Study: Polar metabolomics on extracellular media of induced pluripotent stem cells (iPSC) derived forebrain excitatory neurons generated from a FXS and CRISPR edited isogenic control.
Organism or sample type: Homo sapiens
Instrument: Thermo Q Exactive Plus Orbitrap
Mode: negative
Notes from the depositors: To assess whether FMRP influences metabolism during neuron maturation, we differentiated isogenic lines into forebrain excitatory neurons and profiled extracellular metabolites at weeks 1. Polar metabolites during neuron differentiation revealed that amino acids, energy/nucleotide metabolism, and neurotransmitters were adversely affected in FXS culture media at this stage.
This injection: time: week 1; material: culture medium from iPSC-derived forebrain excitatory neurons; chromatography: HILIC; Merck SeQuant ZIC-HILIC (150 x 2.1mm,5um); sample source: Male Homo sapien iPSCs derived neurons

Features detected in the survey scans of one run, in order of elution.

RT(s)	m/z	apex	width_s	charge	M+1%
484	112.050	3.9e4	17	-	-
484	187.081	3.7e4	7	-	-
484	226.084	3.7e4	4	-	-
484	258.100	3.6e4	12	-	-
484	239.068	3.6e4	14	-	-
484	192.077	3.4e4	7	-	-
484	236.094	3.3e4	4	-	-
484	263.105	3.3e4	16	-	-
484	242.068	3.2e4	4	-	-
484	317.085	3.5e4	10	-	-
485	81.044	2.7e5	69	-	-
485	134.071	1.1e5	27	-	-
485	116.927	1.0e5	30	-	-
485	307.103	7.9e4	16	-	-
485	154.054	6.8e4	10	-	-
485	139.006	4.8e4	20	-	-
485	196.072	4.8e4	32	-	-
485	120.995	4.4e4	7	-	-
485	187.098	4.4e4	20	-	-
485	79.029	4.4e4	10	-	-
485	335.129	3.9e4	13	-	-
485	104.024	3.8e4	7	-	-
485	115.050	3.3e4	12	-	-
487	316.115	1.1e5	22	-	-
487	359.120	7.1e4	9	-	-
487	248.065	3.9e4	6	-	-
488	169.097	2.4e5	27	-	-
488	242.052	2.0e5	25	-	-
488	154.055	1.2e5	7	-	-
488	83.013	6.9e4	29	-	-
488	124.039	6.6e4	53	-	-
488	92.046	5.8e4	14	-	-
488	90.026	5.1e4	45	-	-
488	211.097	4.8e4	32	-	-
488	94.037	4.8e4	186	-	-
488	132.029	4.5e4	22	-	-
488	417.188	5.3e4	26	-	-
490	137.035	2.5e5	61	-	-
490	143.034	2.2e5	29	-	-
490	176.056	2.2e5	24	-	-
490	110.071	2.2e5	25	-	-
490	89.042	1.3e5	13	-	-
490	547.170	1.2e5	12	1	22
490	283.030	9.8e4	24	1	5
490	97.028	6.1e4	30	-	-
490	349.162	5.2e4	18	1	15
490	220.101	4.4e4	18	-	-
490	258.047	3.6e4	10	-	-
490	401.076	3.4e4	14	-	-
491	331.114	2.9e5	16	1	13
491	87.007	1.9e5	55	-	-
491	155.058	1.7e5	23	-	-
491	187.072	1.4e5	13	-	-
491	119.034	1.4e5	29	-	-
491	162.030	5.3e4	16	-	-
491	115.029	5.2e4	12	-	-
491	189.041	5.0e4	13	-	-
491	168.077	4.6e4	13	-	-
491	117.045	4.3e4	24	-	-
491	126.018	4.1e4	55	-	-
491	103.039	3.9e4	45	-	-
491	141.016	3.8e4	13	-	-
491	221.104	3.1e4	6	-	-
491	369.110	7.5e4	19	1	12
491	346.056	6.5e4	12	1	9
492	160.081	1.9e5	22	-	-
492	286.102	7.3e4	8	1	10
492	95.013	7.2e4	23	-	-
492	118.004	5.6e4	10	-	-
492	399.046	4.4e4	46	1	12
492	215.056	4.0e4	20	-	-
492	105.018	3.2e4	10	-	-
492	187.081	3.2e4	12	-	-
494	125.023	1.3e5	26	-	-
494	145.066	7.0e4	6	-	-
494	165.091	6.9e4	84	-	-
494	162.048	6.4e4	27	-	-
494	149.035	5.0e4	14	-	-
494	108.032	4.6e4	17	-	-
494	170.081	4.0e4	17	-	-
494	227.065	3.5e4	7	-	-
495	72.992	1.6e5	16	-	-
495	365.052	1.4e5	51	-	-
495	154.068	8.6e4	10	-	-
495	99.008	7.1e4	33	-	-
495	239.064	6.4e4	10	-	-
495	344.095	5.4e4	15	-	-
495	361.008	4.5e4	22	1	13
495	329.078	4.4e4	13	-	-
495	99.055	3.8e4	10	-	-
495	153.030	3.5e4	9	-	-
495	76.003	3.2e4	7	-	-
496	468.170	3.6e4	11	1	30
497	165.018	2.7e5	19	-	-
497	230.039	1.9e5	13	-	-
497	146.058	1.2e5	16	-	-
497	335.095	9.2e4	13	1	10
497	101.071	8.0e4	14	-	-
497	301.059	4.9e4	14	-	-
497	212.057	4.2e4	14	-	-
